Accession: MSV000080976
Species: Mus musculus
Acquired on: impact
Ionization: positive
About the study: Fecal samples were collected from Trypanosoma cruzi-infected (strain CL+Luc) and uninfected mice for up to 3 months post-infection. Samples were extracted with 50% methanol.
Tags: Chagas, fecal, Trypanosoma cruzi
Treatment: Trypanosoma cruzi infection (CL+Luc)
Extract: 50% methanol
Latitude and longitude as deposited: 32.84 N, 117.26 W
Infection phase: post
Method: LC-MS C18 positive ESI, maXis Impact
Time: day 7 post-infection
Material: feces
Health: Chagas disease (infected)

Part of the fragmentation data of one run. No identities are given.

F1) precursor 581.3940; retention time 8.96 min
```
  299.142(100)
  286.133(9)
  300.146(6)
```

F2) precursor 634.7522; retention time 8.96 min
```
  634.743(100)
  175.135(11)
  117.095(9)
  133.089(7)
  99.086(6)
  87.049(5)
  631.424(5)
  108.090(5)
  505.331(4)
  157.127(4)
  407.192(4)
  447.289(3)
  389.247(3)
  103.040(3)
  115.083(3)
  429.293(3)
  615.739(3)
  419.267(3)
  177.119(3)
  615.392(3)
  418.249(3)
  621.416(3)
  433.253(3)
  233.180(2)
  461.289(2)
  534.827(2)
  534.343(2)
  305.164(2)
  432.271(2)
  465.227(2)
  381.239(2)
  609.396(2)
  603.409(2)
  255.159(2)
  483.302(2)
```

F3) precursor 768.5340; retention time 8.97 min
```
  766.834(100)
  766.024(33)
  175.137(29)
  765.515(29)
  117.095(26)
  103.044(19)
  766.495(19)
  665.410(18)
  607.372(18)
  549.325(17)
  433.243(17)
  115.079(16)
  491.285(15)
  375.204(14)
  723.453(13)
  724.463(10)
  766.151(10)
  713.134(10)
  99.085(9)
  87.050(9)
  712.791(9)
  707.807(9)
  707.476(9)
  233.179(9)
  389.254(9)
  765.001(9)
  434.246(8)
  157.128(8)
  713.464(7)
  179.101(7)
  447.297(6)
  161.085(6)
  510.491(6)
  752.495(6)
  81.036(6)
  186.128(6)
```

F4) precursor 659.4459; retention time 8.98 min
```
  175.137(100)
  133.091(100)
  447.296(84)
  233.176(72)
  117.095(70)
  389.255(69)
  115.080(68)
  99.085(67)
  597.349(63)
  656.401(62)
  108.091(60)
  641.370(57)
  657.730(56)
  89.065(56)
  157.125(54)
  542.337(54)
  331.211(54)
  657.083(54)
  505.338(52)
  563.381(50)
  621.423(48)
  313.204(48)
  657.425(47)
  571.362(47)
  132.104(46)
  87.046(46)
  177.119(42)
  655.397(42)
  397.234(40)
  605.742(40)
```

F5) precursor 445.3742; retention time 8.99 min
```
  165.095(100)
  428.365(37)
  205.125(23)
  177.093(15)
  203.110(14)
  164.086(13)
  166.101(12)
  149.101(11)
  429.370(9)
  427.362(9)
  191.110(7)
  443.301(7)
  203.148(6)
  219.141(6)
  231.143(6)
  161.100(6)
  443.337(6)
  175.116(6)
  173.136(5)
  189.092(5)
  137.099(5)
  201.131(5)
  149.135(4)
```

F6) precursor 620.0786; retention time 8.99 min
```
  540.009(100)
  175.138(37)
  447.290(36)
  505.335(33)
  115.080(30)
  389.254(29)
  117.096(29)
  558.015(28)
  103.042(27)
  563.379(26)
  157.125(25)
  477.987(24)
  393.971(21)
  455.990(21)
  87.050(21)
  108.092(21)
  89.065(20)
  133.090(20)
  138.060(19)
  99.084(17)
  475.996(17)
  454.282(16)
  375.234(16)
  600.720(15)
  371.235(15)
  461.286(14)
  564.380(14)
  313.203(14)
  331.211(14)
  616.747(13)
  397.385(13)
  405.241(13)
  131.075(12)
```

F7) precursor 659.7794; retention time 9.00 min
```
  117.095(100)
  447.299(93)
  175.137(93)
  389.253(84)
  87.049(77)
  99.086(75)
  115.080(60)
  133.088(59)
  657.728(56)
  505.340(50)
  108.092(50)
  157.126(47)
  658.060(46)
  89.065(42)
  513.318(40)
  433.274(40)
  657.421(38)
  233.175(38)
  604.742(37)
  605.075(34)
  331.214(32)
  388.240(30)
  481.259(30)
  605.418(29)
  144.082(29)
  656.387(28)
  655.383(28)
  656.747(28)
```

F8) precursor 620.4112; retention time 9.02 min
```
  540.006(100)
  117.096(79)
  558.017(50)
  175.137(44)
  505.338(35)
  115.081(34)
  389.250(33)
  477.988(31)
  87.049(30)
  99.085(30)
  177.116(28)
  447.295(26)
  133.090(25)
  617.392(24)
  157.128(24)
  393.973(19)
  413.982(18)
  433.275(18)
  617.901(18)
  455.985(17)
  313.197(16)
  600.731(16)
  475.998(16)
  233.178(15)
  617.640(14)
  103.044(14)
  563.379(14)
  445.274(14)
  457.986(13)
  415.973(13)
  138.058(12)
  97.070(12)
  454.278(12)
  108.092(12)
  397.385(12)
  497.316(12)
```

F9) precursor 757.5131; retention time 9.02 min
```
  757.503(100)
  117.096(5)
  737.490(2)
  175.136(2)
  389.253(2)
  505.336(2)
  697.799(2)
  447.291(2)
  157.126(2)
  708.130(1)
  697.461(1)
  186.130(1)
  698.792(1)
  313.206(1)
  563.335(1)
  728.506(1)
  115.080(1)
  389.215(1)
  233.177(1)
  738.157(1)
  738.472(1)
  679.460(1)
  89.066(1)
  755.455(1)
  99.085(1)
  621.410(1)
  708.459(1)
  754.503(1)
  108.091(1)
  679.425(1)
  157.109(1)
  729.003(1)
  729.505(1)
  132.106(1)
  438.300(1)
  545.350(1)
```

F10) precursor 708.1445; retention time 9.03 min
```
  706.468(100)
  670.456(21)
  133.091(17)
  117.096(15)
  175.137(15)
  670.965(15)
  99.085(14)
  115.080(13)
  89.065(10)
  87.049(10)
  649.104(10)
  705.442(10)
  648.769(9)
  177.117(9)
  144.081(8)
  157.126(8)
  233.178(7)
  166.093(7)
  653.782(7)
  108.090(6)
  654.101(6)
  639.383(6)
  649.434(6)
  671.465(5)
  683.421(5)
  521.331(5)
```

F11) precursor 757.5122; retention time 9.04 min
```
  757.503(100)
  175.136(4)
  117.095(4)
  447.291(3)
  389.251(2)
  233.178(2)
  737.477(2)
  505.335(2)
  133.090(2)
  157.126(2)
  186.128(1)
  389.216(1)
  99.085(1)
  729.006(1)
  728.505(1)
  697.457(1)
  708.468(1)
  621.425(1)
  755.450(1)
  563.379(1)
  621.386(1)
  651.429(1)
  697.800(1)
  115.080(1)
  505.295(1)
  87.048(1)
  157.106(1)
  535.345(1)
  708.135(1)
  361.224(1)
  563.345(1)
  755.509(1)
  755.135(1)
  679.416(1)
  197.121(1)
  448.263(1)
```

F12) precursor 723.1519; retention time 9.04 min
```
  723.142(100)
  721.490(16)
  117.096(10)
  663.443(6)
  175.137(5)
  157.127(5)
  133.090(4)
  720.474(4)
  721.092(4)
  115.080(3)
  720.999(3)
  89.065(3)
  668.451(3)
  664.115(3)
  668.106(3)
  233.178(3)
  708.461(3)
  87.048(3)
  99.082(2)
  663.775(2)
  144.079(2)
  708.131(2)
  720.119(2)
  108.090(2)
  505.325(2)
  668.763(2)
  389.253(2)
  669.451(2)
  720.782(2)
  697.433(2)
  719.785(2)
  449.275(2)
  669.108(2)
```

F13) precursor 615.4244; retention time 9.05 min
```
  356.072(100)
  357.071(99)
  355.072(53)
  223.069(46)
  175.137(45)
  117.094(43)
  285.011(42)
  87.050(38)
  373.101(32)
  393.211(29)
  389.250(25)
  372.106(25)
  224.064(24)
  567.336(24)
  108.091(24)
  447.293(22)
  99.084(22)
  359.029(22)
  451.256(21)
  225.063(21)
  89.066(19)
  563.369(19)
  115.081(19)
  509.292(19)
  358.074(19)
  331.201(18)
  225.050(18)
  133.091(18)
  286.017(18)
  505.333(17)
  157.125(17)
  233.175(15)
  226.046(15)
  300.063(15)
  371.235(15)
```

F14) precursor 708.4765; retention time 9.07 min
```
  708.467(100)
  706.974(12)
  706.473(11)
  648.766(7)
  117.095(5)
  649.109(5)
  175.136(5)
  133.090(3)
  705.433(3)
  89.064(3)
  705.471(3)
  705.779(3)
  653.777(3)
  87.049(2)
  649.437(2)
  115.081(2)
  653.434(2)
  99.085(2)
  177.119(2)
  654.100(2)
  706.753(2)
  670.456(2)
  706.119(2)
  157.127(2)
  654.435(2)
  433.274(2)
  695.451(2)
  611.363(1)
  151.089(1)
  479.295(1)
  233.176(1)
  221.143(1)
  421.244(1)
  683.431(1)
  389.257(1)
```

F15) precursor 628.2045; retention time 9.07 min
```
  355.073(100)
  299.065(67)
  223.067(66)
  285.013(38)
  356.073(37)
  359.032(29)
  225.047(27)
  371.105(27)
  625.072(19)
  357.072(19)
  224.069(15)
  625.408(14)
  300.067(14)
  286.013(13)
  624.738(13)
  281.054(11)
  297.086(10)
  360.031(8)
  429.091(8)
  167.059(8)
  301.062(7)
  373.089(7)
  267.001(7)
  117.095(7)
  372.104(6)
  361.032(6)
  341.023(6)
  175.136(6)
  287.011(6)
  447.293(6)
  625.738(6)
  73.053(6)
  149.050(6)
  91.062(5)
  226.048(5)
  505.332(5)
```

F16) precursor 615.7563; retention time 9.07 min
```
  117.095(100)
  357.070(98)
  355.075(75)
  356.075(58)
  447.293(54)
  389.251(51)
  505.335(50)
  133.089(49)
  223.066(48)
  393.215(47)
  175.138(45)
  87.048(45)
  299.065(43)
  285.017(43)
  287.010(43)
  286.012(42)
  99.086(37)
  359.035(36)
  358.069(35)
  157.127(34)
  567.342(33)
  563.376(33)
  115.079(31)
  313.206(28)
  361.031(28)
  167.059(23)
  372.108(23)
  545.365(22)
  301.061(21)
  233.177(21)
  224.069(21)
  614.035(21)
  144.080(21)
```

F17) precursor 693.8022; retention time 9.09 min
```
  117.095(100)
  133.091(85)
  175.136(65)
  691.447(62)
  634.092(60)
  563.383(56)
  389.255(45)
  99.084(44)
  177.117(43)
  157.127(42)
  87.048(42)
  233.178(41)
  634.426(38)
  505.332(37)
  355.265(36)
  690.762(35)
  89.065(34)
  639.412(33)
  691.099(33)
  447.298(32)
  377.213(29)
  419.264(29)
  692.100(28)
  115.080(28)
  651.432(27)
  432.776(27)
  669.397(26)
  639.105(25)
  640.085(25)
  81.037(25)
  391.232(25)
  638.770(25)
  607.389(24)
```

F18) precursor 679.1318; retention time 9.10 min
```
  117.096(100)
  108.091(54)
  175.137(54)
  677.430(50)
  133.090(42)
  676.424(42)
  115.078(42)
  99.085(40)
  447.291(38)
  89.065(37)
  676.763(36)
  676.174(36)
  505.337(36)
  157.126(36)
  619.759(36)
  676.688(35)
  676.096(35)
  233.178(32)
  87.049(30)
  624.096(28)
  563.372(28)
  389.250(27)
  637.411(27)
  578.347(27)
  620.086(26)
  665.425(26)
  405.238(25)
  166.094(25)
  619.423(23)
  177.114(21)
  407.230(21)
  623.407(21)
  449.270(21)
```

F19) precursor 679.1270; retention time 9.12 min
```
  175.136(100)
  117.095(95)
  676.428(79)
  133.090(75)
  676.184(72)
  505.336(63)
  389.249(61)
  87.048(55)
  115.080(54)
  676.084(53)
  99.084(52)
  157.124(50)
  676.766(48)
  447.292(44)
  675.936(43)
  491.285(41)
  619.766(41)
  549.328(40)
  108.092(39)
  233.176(39)
  624.091(38)
  637.415(36)
  677.432(36)
  81.036(36)
  624.760(35)
  676.695(35)
  103.042(32)
  177.116(31)
  624.426(30)
  641.374(30)
  597.344(30)
```

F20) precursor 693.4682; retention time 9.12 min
```
  117.095(100)
  133.089(82)
  691.743(78)
  175.136(78)
  505.333(54)
  87.049(53)
  691.106(51)
  355.262(49)
  89.065(47)
  115.080(44)
  447.298(42)
  639.099(37)
  679.442(37)
  389.253(35)
  593.371(35)
  691.445(34)
  157.127(30)
  108.091(29)
  177.116(29)
  387.242(29)
  639.756(29)
  99.086(29)
  639.424(29)
  627.374(28)
  461.278(26)
  669.445(26)
  433.268(25)
  132.109(25)
```

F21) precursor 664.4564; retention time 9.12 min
```
  117.095(100)
  661.420(65)
  99.084(55)
  175.138(53)
  661.741(50)
  447.288(48)
  157.127(46)
  609.407(44)
  115.079(42)
  133.091(42)
  81.036(40)
  389.251(37)
  89.066(37)
  527.315(36)
  662.091(35)
  440.255(33)
  639.395(33)
  349.188(33)
  382.211(31)
  505.341(31)
  233.174(30)
  331.211(29)
  610.088(29)
  103.044(28)
  505.304(28)
  662.438(27)
  644.409(27)
  381.237(26)
  407.223(26)
  535.334(26)
  551.341(25)
  411.222(25)
  173.082(25)
  405.244(24)
  177.118(24)
  87.047(24)
```

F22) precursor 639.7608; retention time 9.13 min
```
  117.096(100)
  175.136(67)
  157.127(61)
  133.089(58)
  87.049(50)
  505.333(43)
  447.291(40)
  115.080(35)
  389.255(33)
  103.042(33)
  563.373(31)
  313.200(29)
  157.106(27)
  621.422(26)
  233.178(25)
  118.096(22)
  108.090(20)
  417.269(19)
  491.302(19)
  177.111(18)
  186.124(17)
  487.326(17)
  305.160(17)
  620.073(16)
  638.189(16)
  159.140(15)
  407.191(15)
  446.282(15)
  637.676(15)
  331.205(15)
```

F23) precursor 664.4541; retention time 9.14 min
```
  117.095(100)
  133.091(76)
  661.415(59)
  609.409(59)
  447.292(57)
  115.080(51)
  505.334(51)
  175.137(47)
  662.416(46)
  157.127(42)
  609.749(41)
  610.085(38)
  89.065(36)
  349.184(33)
  411.229(31)
  661.741(31)
  177.116(28)
  481.266(28)
  662.078(27)
  103.042(26)
  389.252(26)
  99.084(25)
  449.277(24)
  108.091(22)
  553.321(22)
  87.047(21)
  439.283(21)
  614.380(21)
```

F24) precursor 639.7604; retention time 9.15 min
```
  117.096(100)
  175.137(76)
  157.127(74)
  87.049(68)
  233.178(58)
  447.291(51)
  99.085(50)
  133.089(48)
  563.382(41)
  89.064(41)
  313.204(36)
  389.247(34)
  637.933(33)
  637.680(33)
  505.334(31)
  115.079(31)
  108.089(29)
  599.428(28)
  363.170(27)
  177.115(25)
  197.117(24)
  396.232(23)
  377.215(22)
  483.290(22)
  507.326(22)
  103.042(22)
  331.214(21)
  319.170(21)
  447.258(21)
  533.351(19)
```

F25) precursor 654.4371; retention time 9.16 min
```
  117.095(100)
  447.293(39)
  99.085(36)
  115.080(35)
  175.138(35)
  133.090(34)
  505.329(33)
  650.764(32)
  177.117(31)
  89.065(30)
  563.379(29)
  389.256(28)
  157.128(27)
  144.081(25)
  87.049(25)
  621.415(25)
  651.110(22)
  651.430(21)
  108.091(19)
  331.213(19)
  461.274(17)
  650.428(16)
  313.203(16)
  635.091(15)
  375.225(15)
  349.191(15)
  468.309(14)
  166.095(14)
  81.035(14)
  519.319(14)
  463.292(13)
  405.249(13)
```

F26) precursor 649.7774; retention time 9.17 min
```
  175.135(100)
  133.090(100)
  117.097(92)
  99.086(80)
  447.295(69)
  87.049(61)
  505.336(57)
  157.127(55)
  647.078(54)
  389.253(52)
  647.413(50)
  646.739(48)
  115.079(47)
  233.179(44)
  505.301(42)
  177.118(42)
  331.213(37)
  476.278(35)
  144.080(34)
  418.240(33)
  639.393(31)
  446.282(30)
  419.269(29)
  389.219(29)
  313.203(29)
```

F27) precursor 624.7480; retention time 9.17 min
```
  622.030(100)
  623.033(14)
  540.006(11)
  117.096(6)
  621.412(5)
  558.022(5)
  477.994(5)
  447.295(4)
```

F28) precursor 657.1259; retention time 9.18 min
```
  654.423(100)
  654.091(77)
  654.758(57)
  655.092(28)
  117.095(23)
  654.178(17)
  447.295(16)
  653.920(15)
  175.137(14)
  115.079(14)
  389.254(14)
  133.089(11)
  655.428(10)
  505.336(10)
  563.381(10)
  99.085(9)
  654.672(9)
  157.128(9)
  87.048(8)
  635.089(7)
  108.090(7)
  635.430(7)
  331.208(7)
  549.349(6)
  144.081(6)
  634.752(6)
  462.280(6)
  621.413(6)
  433.281(6)
  375.227(5)
  419.264(5)
  177.118(5)
  654.924(5)
  437.240(5)
  491.303(5)
  233.177(5)
```

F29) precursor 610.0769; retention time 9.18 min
```
  117.096(100)
  355.077(98)
  389.250(92)
  447.292(72)
  157.125(53)
  505.331(48)
  175.138(44)
  87.049(39)
  591.067(37)
  177.118(34)
  223.065(34)
  233.174(34)
  429.284(32)
  563.368(32)
  439.267(30)
  99.086(30)
  356.070(29)
  285.013(28)
  377.185(28)
  493.265(25)
  551.309(25)
  97.069(24)
  351.221(24)
  299.060(24)
  448.301(24)
  371.104(23)
  313.199(22)
  331.213(21)
  371.242(21)
  115.079(21)
  133.089(21)
  504.326(20)
```

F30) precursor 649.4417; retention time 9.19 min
```
  117.096(100)
  99.084(88)
  115.080(80)
  157.126(68)
  87.048(64)
  175.137(64)
  447.293(63)
  389.249(58)
  133.090(47)
  505.336(42)
  563.375(38)
  611.367(37)
  647.073(35)
  437.236(33)
  393.216(32)
  639.402(31)
  647.433(28)
  108.091(28)
  621.413(27)
  371.248(25)
  433.280(25)
  429.288(25)
  118.100(24)
  487.326(24)
  612.372(24)
  177.115(24)
```

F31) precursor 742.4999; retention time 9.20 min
```
  742.490(100)
  688.450(5)
  117.095(4)
  175.137(4)
  688.115(4)
  683.131(3)
  682.789(3)
  89.065(3)
  687.789(2)
  599.433(2)
  99.085(2)
  505.336(2)
  739.471(2)
  115.080(2)
  447.299(2)
  549.357(2)
  233.178(2)
  687.458(2)
  157.127(2)
  133.090(2)
  740.497(2)
  177.116(2)
  389.233(2)
  740.764(2)
  433.278(2)
  132.106(2)
  563.375(2)
  725.461(2)
  87.050(1)
  688.785(1)
  621.420(1)
  695.456(1)
```

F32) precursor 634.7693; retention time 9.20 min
```
  632.408(100)
  117.096(69)
  631.910(60)
  632.162(50)
  175.136(43)
  87.050(34)
  632.665(34)
  233.179(27)
  633.151(26)
  133.090(24)
  99.085(22)
  447.289(22)
  389.255(20)
  157.126(19)
  393.214(17)
  451.258(17)
  632.067(17)
  507.317(16)
  621.422(16)
  563.369(15)
  625.382(15)
  632.728(15)
  567.337(14)
  448.300(14)
  505.331(13)
  331.216(13)
  115.080(13)
  89.066(12)
  108.091(12)
  177.118(11)
  433.281(11)
```

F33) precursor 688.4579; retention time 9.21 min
```
  117.096(100)
  634.753(64)
  389.250(58)
  175.137(55)
  447.295(52)
  157.126(51)
  115.079(49)
  635.096(49)
  664.436(43)
  664.108(40)
  89.064(40)
  635.420(40)
  108.090(39)
  505.337(39)
  563.376(38)
  87.049(35)
  685.464(33)
  685.217(29)
  133.092(27)
  177.118(27)
  233.181(27)
  419.262(27)
  409.268(26)
  439.275(25)
  664.767(24)
  405.247(24)
  99.085(23)
  371.240(23)
  669.120(23)
  132.109(22)
  685.945(22)
  651.429(21)
  685.767(21)
```

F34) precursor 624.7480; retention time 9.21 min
```
  622.029(100)
  624.740(50)
  623.029(14)
  540.010(8)
  621.408(7)
  175.136(6)
  447.293(5)
  133.090(5)
  117.095(5)
  477.988(4)
  389.254(4)
```

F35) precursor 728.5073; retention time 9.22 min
```
  728.499(100)
  726.793(4)
  117.096(3)
  505.333(3)
  668.455(3)
  447.292(2)
  621.421(2)
  175.136(2)
  389.251(2)
  563.376(2)
  115.080(2)
  133.089(2)
  668.116(2)
  157.126(2)
  673.439(2)
  233.177(1)
  668.787(1)
  87.050(1)
  679.451(1)
  673.771(1)
  99.084(1)
  177.118(1)
  725.457(1)
  331.211(1)
  108.090(1)
  186.129(1)
  137.112(1)
  672.794(1)
  89.063(1)
  313.204(1)
  166.093(1)
  81.036(1)
  166.133(1)
  371.240(1)
```

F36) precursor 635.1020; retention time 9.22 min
```
  632.162(100)
  631.905(84)
  632.407(69)
  175.136(69)
  393.215(53)
  447.295(50)
  117.095(47)
  632.660(39)
  389.252(39)
  505.336(34)
  621.417(32)
  625.374(32)
  567.335(29)
  133.089(28)
  633.147(26)
  108.091(25)
  115.079(25)
  563.376(24)
  87.048(24)
  371.240(23)
  99.085(23)
  632.069(22)
  632.907(22)
  157.126(21)
  581.350(19)
  633.387(18)
  331.211(18)
```

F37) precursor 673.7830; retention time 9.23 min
```
  117.096(100)
  649.767(52)
  389.253(47)
  175.138(46)
  447.300(45)
  670.962(37)
  649.434(35)
  670.449(35)
  505.335(34)
  671.205(31)
  670.694(31)
  157.127(28)
  87.047(28)
  99.084(26)
  620.411(25)
  103.043(25)
  108.091(23)
  671.459(23)
  563.380(22)
  650.102(21)
  654.421(21)
  133.091(21)
  233.173(20)
  654.092(19)
  503.309(19)
  397.236(19)
  115.079(18)
  620.075(16)
```

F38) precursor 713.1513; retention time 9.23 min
```
  505.337(100)
  447.293(90)
  117.096(89)
  175.137(85)
  115.080(71)
  87.049(70)
  389.251(69)
  157.125(62)
  133.090(62)
  653.780(59)
  99.086(52)
  233.177(51)
  658.771(49)
  653.445(45)
  563.380(44)
  621.424(44)
  679.465(42)
  108.091(41)
  710.454(40)
  710.118(39)
  711.433(38)
  659.097(35)
  331.210(31)
  313.203(31)
  89.065(30)
  349.184(27)
  432.272(27)
  623.388(27)
  625.375(25)
  709.463(24)
  418.257(24)
  654.441(22)
  426.237(21)
  483.305(21)
  81.035(20)
```

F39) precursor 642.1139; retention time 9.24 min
```
  639.748(100)
  639.411(91)
  640.082(59)
  117.096(44)
  447.291(39)
  389.252(31)
  393.211(30)
  505.335(29)
  175.137(25)
  133.091(24)
  89.065(24)
  469.290(23)
  621.418(23)
  157.126(22)
  115.079(22)
  640.418(20)
  440.262(19)
  563.384(18)
  371.240(17)
  411.249(16)
  87.048(16)
  313.202(16)
  233.177(16)
  620.416(15)
  99.085(15)
  144.082(14)
  451.258(14)
  331.213(13)
  498.310(13)
  382.234(12)
  625.372(12)
  177.116(12)
  381.217(11)
  440.771(11)
```

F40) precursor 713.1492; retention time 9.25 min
```
  117.096(100)
  99.084(67)
  175.138(66)
  447.293(66)
  133.090(61)
  115.079(59)
  621.418(52)
  177.117(51)
  653.438(48)
  389.251(47)
  653.775(46)
  659.103(41)
  658.767(39)
  710.786(36)
  233.179(36)
  505.334(36)
  659.432(33)
  157.127(31)
  679.463(31)
  89.065(30)
  563.372(30)
  144.082(29)
  313.204(29)
  710.113(29)
  87.049(27)
  710.451(26)
  132.106(26)
  483.301(22)
  698.474(22)
  711.418(22)
  654.105(22)
  654.443(22)
  709.473(21)
```
